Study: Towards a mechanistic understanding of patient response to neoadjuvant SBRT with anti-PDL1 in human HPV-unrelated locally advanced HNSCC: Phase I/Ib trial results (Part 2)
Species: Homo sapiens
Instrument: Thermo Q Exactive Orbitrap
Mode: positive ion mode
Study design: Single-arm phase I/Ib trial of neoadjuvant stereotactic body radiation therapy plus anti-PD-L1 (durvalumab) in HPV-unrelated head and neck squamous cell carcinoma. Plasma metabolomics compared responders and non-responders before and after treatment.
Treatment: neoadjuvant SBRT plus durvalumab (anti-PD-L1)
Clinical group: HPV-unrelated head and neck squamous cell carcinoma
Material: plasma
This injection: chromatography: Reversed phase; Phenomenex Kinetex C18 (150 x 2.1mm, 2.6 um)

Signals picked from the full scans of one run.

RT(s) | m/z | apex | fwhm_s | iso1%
41 | 102.128 | 2.1e6 | 1 | -
41 | 585.188 | 2.1e6 | 1 | 21
41 | 123.044 | 1.9e6 | 1 | -
41 | 102.055 | 1.9e6 | 2 | -
41 | 133.032 | 1.8e6 | 1 | -
41 | 153.066 | 1.7e6 | 2 | -
41 | 241.154 | 1.6e6 | 1 | -
41 | 148.097 | 1.6e6 | 2 | -
41 | 163.053 | 1.4e6 | 2 | -
41 | 147.044 | 1.3e6 | 1 | -
41 | 146.980 | 1.3e6 | 1 | -
41 | 137.046 | 1.3e6 | 1 | -
41 | 232.154 | 1.2e6 | 1 | -
41 | 158.117 | 9.5e5 | 1 | -
41 | 119.049 | 9.2e5 | 1 | -
41 | 202.118 | 8.4e5 | 1 | -
41 | 420.201 | 8.2e5 | 1 | -
41 | 623.143 | 6.9e5 | 2 | -
41 | 153.138 | 6.4e5 | 1 | -
41 | 219.097 | 6.3e5 | 1 | -
41 | 148.042 | 6.3e5 | 2 | -
41 | 192.069 | 6.0e5 | 1 | -
41 | 276.144 | 5.9e5 | 1 | -
41 | 215.139 | 5.7e5 | 1 | -
41 | 188.128 | 5.7e5 | 1 | -
41 | 209.092 | 5.6e5 | 1 | -
41 | 186.112 | 5.6e5 | 1 | -
41 | 248.149 | 5.5e5 | 1 | -
41 | 877.278 | 5.3e5 | 1 | -
41 | 88.112 | 5.3e5 | 1 | -
41 | 189.123 | 5.1e5 | 2 | -
41 | 143.118 | 5.0e5 | 1 | -
41 | 899.260 | 5.0e5 | 1 | -
41 | 263.123 | 5.0e5 | 2 | -
41 | 505.089 | 4.9e5 | 1 | -
41 | 88.039 | 4.7e5 | 2 | -
41 | 175.108 | 4.5e5 | 2 | -
41 | 921.242 | 4.2e5 | 1 | -
41 | 154.050 | 4.1e5 | 1 | -
41 | 122.096 | 4.1e5 | 1 | -
41 | 104.053 | 4.0e5 | 1 | -
41 | 915.233 | 3.7e5 | 1 | -
41 | 205.097 | 3.4e6 | 2 | 14
41 | 236.998 | 6.1e5 | 2 | -
42 | 188.070 | 4.0e6 | 2 | 11
42 | 102.034 | 1.1e6 | 2 | -
42 | 167.013 | 6.0e5 | 7 | -
42 | 383.094 | 5.2e5 | 2 | -
42 | 435.038 | 4.9e5 | 3 | -
42 | 354.039 | 4.9e5 | 6 | -
42 | 457.020 | 3.8e5 | 2 | -
42 | 367.991 | 1.1e6 | 5 | 8
42 | 389.972 | 4.2e5 | 2 | -
44 | 171.149 | 4.1e5 | 65 | -
44 | 98.984 | 2.4e6 | 6 | -
44 | 140.011 | 5.0e5 | 5 | -
45 | 83.060 | 1.8e7 | 9 | -
45 | 84.081 | 1.6e7 | 12 | 6
45 | 381.986 | 1.5e6 | 6 | 12
45 | 170.096 | 9.9e5 | 73 | 16
45 | 146.027 | 1.6e6 | 4 | 5
46 | 212.143 | 6.4e5 | 65 | 19
46 | 74.060 | 5.8e6 | 11 | -
46 | 585.188 | 2.2e6 | 6 | 22
46 | 102.055 | 1.3e6 | 4 | -
46 | 331.045 | 7.4e5 | 5 | -
46 | 877.279 | 7.0e5 | 4 | 26
46 | 88.039 | 4.1e5 | 6 | -
46 | 660.081 | 3.8e5 | 8 | -
46 | 930.190 | 6.6e5 | 6 | 36
47 | 235.092 | 6.2e6 | 14 | 9
47 | 189.087 | 5.8e6 | 13 | 6
47 | 247.092 | 1.9e6 | 10 | 10
47 | 187.071 | 9.9e5 | 13 | 6
47 | 88.076 | 7.9e5 | 8 | 4
47 | 674.076 | 4.0e5 | 5 | -
47 | 349.017 | 1.2e6 | 17 | -
47 | 150.058 | 9.9e5 | 2 | -
47 | 317.056 | 8.2e5 | 9 | -
47 | 143.081 | 6.6e5 | 11 | -
47 | 131.081 | 4.9e5 | 15 | -
47 | 351.012 | 4.2e5 | 16 | -
48 | 102.055 | 9.5e5 | 6 | -
48 | 641.108 | 4.0e5 | 9 | -
48 | 638.099 | 1.1e6 | 15 | 31
48 | 642.106 | 5.0e5 | 10 | -
50 | 342.015 | 3.9e5 | 18 | -
51 | 169.035 | 7.4e5 | 2 | 7
52 | 150.058 | 7.6e5 | 2 | -
52 | 182.081 | 3.7e6 | 2 | 9
52 | 136.076 | 1.2e6 | 3 | 9
52 | 165.055 | 8.3e5 | 3 | 10
52 | 210.061 | 3.7e5 | 7 | -
56 | 346.009 | 5.5e6 | 29 | 10
56 | 350.015 | 1.8e6 | 23 | -
57 | 132.102 | 1.3e7 | 12 | 6
58 | 86.096 | 3.6e6 | 12 | 5
63 | 102.091 | 1.7e6 | 22 | -
65 | 153.066 | 8.3e5 | 10 | 7
67 | 82.065 | 1.3e6 | 24 | 6
